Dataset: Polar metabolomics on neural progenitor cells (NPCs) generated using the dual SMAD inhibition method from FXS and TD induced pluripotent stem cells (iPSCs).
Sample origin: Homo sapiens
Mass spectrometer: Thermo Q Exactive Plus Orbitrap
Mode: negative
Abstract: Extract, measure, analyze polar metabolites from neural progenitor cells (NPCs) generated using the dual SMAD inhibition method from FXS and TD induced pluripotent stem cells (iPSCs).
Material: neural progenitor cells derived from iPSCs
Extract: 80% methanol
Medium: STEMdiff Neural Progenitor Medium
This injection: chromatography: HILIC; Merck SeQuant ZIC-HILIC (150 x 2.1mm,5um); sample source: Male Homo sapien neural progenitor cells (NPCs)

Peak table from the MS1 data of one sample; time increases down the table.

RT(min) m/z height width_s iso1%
9.58 198.917 3.0e5 30 -
9.58 266.088 2.7e5 11 9
9.58 478.922 2.5e5 9 -
9.58 78.954 2.1e5 7 -
9.58 164.071 1.7e5 23 -
9.58 141.030 1.5e5 6 -
9.60 71.012 7.5e5 6 -
9.60 534.805 4.8e5 21 -
9.60 72.992 4.6e5 7 -
9.60 132.964 3.3e5 7 -
9.62 210.007 1.1e6 11 -
9.62 412.883 1.1e6 23 -
9.62 436.828 7.3e5 20 9
9.62 230.991 4.7e5 13 -
9.62 78.960 3.1e5 17 -
9.62 96.976 2.6e5 13 -
9.62 96.999 2.3e5 10 -
9.62 133.762 1.7e5 11 -
9.62 274.141 1.7e5 7 -
9.62 330.880 1.6e5 26 -
9.63 480.982 1.2e6 11 -
9.65 274.026 1.3e6 7 -
9.65 510.861 2.1e5 20 -
9.65 319.037 1.6e5 9 -
9.65 266.968 7.0e5 15 -
9.65 412.870 6.4e5 26 -
9.65 317.058 6.2e5 9 13
9.67 237.980 8.7e5 11 -
9.67 149.035 3.1e5 6 -
9.67 474.813 2.0e5 25 -
9.67 213.078 1.7e5 6 -
9.67 102.018 1.5e5 73 -
9.67 152.985 1.5e5 9 -
9.67 158.054 1.5e5 7 -
9.70 221.060 1.0e6 13 12
9.70 132.997 2.3e5 6 -
9.70 172.051 2.0e5 10 -
9.72 387.118 8.3e5 10 15
9.72 194.937 2.1e5 9 -
9.72 532.842 1.6e5 17 -
